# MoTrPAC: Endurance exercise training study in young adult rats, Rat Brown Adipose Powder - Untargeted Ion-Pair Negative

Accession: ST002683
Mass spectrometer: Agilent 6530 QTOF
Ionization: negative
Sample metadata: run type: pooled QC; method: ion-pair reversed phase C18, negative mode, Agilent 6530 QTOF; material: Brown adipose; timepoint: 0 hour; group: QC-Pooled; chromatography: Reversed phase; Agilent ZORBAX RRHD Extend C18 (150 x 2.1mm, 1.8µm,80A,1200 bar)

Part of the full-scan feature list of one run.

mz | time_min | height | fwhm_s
817.162 | 9.12 | 2.3e3 | 6
826.110 | 9.12 | 2.1e3 | 7
576.105 | 9.14 | 4.2e3 | 6
716.176 | 9.15 | 2.5e3 | 5
223.979 | 9.15 | 2.2e3 | 4
625.161 | 9.15 | 2.1e3 | 5
117.020 | 9.17 | 7.5e3 | 6
391.049 | 9.17 | 4.4e3 | 5
272.994 | 9.17 | 3.0e3 | 4
214.988 | 9.17 | 2.8e3 | 5
525.036 | 9.17 | 2.1e3 | 7
338.067 | 9.19 | 5.3e3 | 5
194.049 | 9.19 | 3.7e3 | 5
1033.215 | 9.20 | 6.1e3 | 7
350.037 | 9.20 | 4.3e3 | 4
798.113 | 9.20 | 3.6e3 | 3
1009.150 | 9.20 | 3.5e3 | 4
587.078 | 9.20 | 2.6e3 | 4
516.115 | 9.20 | 2.6e3 | 7
987.170 | 9.22 | 4.7e3 | 5
776.134 | 9.22 | 4.6e3 | 4
565.096 | 9.22 | 3.2e3 | 5
120.981 | 9.22 | 2.9e3 | 7
232.011 | 9.22 | 2.8e3 | 8
1198.203 | 9.22 | 2.8e3 | 7
865.312 | 9.22 | 2.8e3 | 7
979.163 | 9.22 | 2.6e3 | 8
506.043 | 9.22 | 2.1e3 | 8
1065.163 | 9.24 | 1.0e4 | 5
1054.675 | 9.24 | 9.4e3 | 5
1170.681 | 9.24 | 9.4e3 | 5
176.936 | 9.24 | 9.3e3 | 5
1160.194 | 9.24 | 8.3e3 | 5
949.156 | 9.24 | 7.3e3 | 5
1036.162 | 9.24 | 6.9e3 | 5
403.054 | 9.24 | 6.1e3 | 5
1092.120 | 9.24 | 5.8e3 | 7
1171.183 | 9.24 | 5.4e3 | 5
960.149 | 9.24 | 4.9e3 | 5
670.050 | 9.24 | 4.6e3 | 6
854.128 | 9.24 | 4.0e3 | 5
923.100 | 9.24 | 3.9e3 | 6
970.638 | 9.24 | 3.7e3 | 5
181.947 | 9.24 | 3.2e3 | 9
1076.653 | 9.24 | 3.0e3 | 5
536.069 | 9.24 | 3.0e3 | 5
519.042 | 9.24 | 2.7e3 | 5
959.646 | 9.25 | 9.9e3 | 5
629.135 | 9.25 | 9.4e3 | 6
192.018 | 9.25 | 6.3e3 | 7
881.084 | 9.25 | 5.3e3 | 6
1181.672 | 9.25 | 4.9e3 | 5
311.977 | 9.25 | 4.9e3 | 7
523.013 | 9.25 | 4.9e3 | 6
309.954 | 9.25 | 4.3e3 | 6
1114.103 | 9.25 | 3.5e3 | 7
1087.145 | 9.25 | 2.9e3 | 5
264.073 | 9.25 | 2.5e3 | 4
1192.664 | 9.25 | 2.5e3 | 5
718.148 | 9.25 | 2.5e3 | 8
676.064 | 9.27 | 8.8e3 | 8
557.092 | 9.27 | 6.4e3 | 9
1120.117 | 9.27 | 4.1e3 | 8
768.127 | 9.27 | 3.9e3 | 8
295.006 | 9.27 | 3.4e3 | 8
903.067 | 9.27 | 2.6e3 | 8
198.918 | 9.27 | 2.3e3 | 7
163.937 | 9.29 | 4.0e3 | 9
909.082 | 9.29 | 3.3e3 | 8
371.077 | 9.29 | 2.2e3 | 5
417.077 | 9.29 | 2.1e3 | 6
1035.211 | 9.30 | 7.5e3 | 5
528.024 | 9.30 | 3.8e3 | 8
857.067 | 9.30 | 3.1e3 | 5
646.029 | 9.32 | 1.0e4 | 5
824.177 | 9.32 | 9.8e3 | 5
846.156 | 9.32 | 8.2e3 | 3
396.021 | 9.32 | 7.7e3 | 5
1057.187 | 9.32 | 5.3e3 | 8
1140.178 | 9.32 | 3.9e3 | 5
189.031 | 9.32 | 3.8e3 | 4
668.010 | 9.32 | 2.7e3 | 5
1079.165 | 9.32 | 2.5e3 | 8
381.008 | 9.32 | 2.0e3 | 6
698.117 | 9.34 | 8.6e3 | 4
146.966 | 9.34 | 7.7e3 | 5
815.105 | 9.34 | 6.3e3 | 5
385.092 | 9.34 | 4.8e3 | 5
635.121 | 9.34 | 4.6e3 | 5
837.088 | 9.34 | 4.4e3 | 4
124.984 | 9.34 | 3.4e3 | 5
1049.137 | 9.34 | 2.4e3 | 4
904.123 | 9.34 | 2.4e3 | 5
145.041 | 9.34 | 2.3e3 | 4
456.975 | 9.34 | 2.3e3 | 7
1048.123 | 9.34 | 2.2e3 | 6
951.127 | 9.34 | 2.2e3 | 6
322.045 | 9.34 | 2.1e3 | 5
458.100 | 9.35 | 6.6e3 | 7
626.051 | 9.35 | 4.0e3 | 5
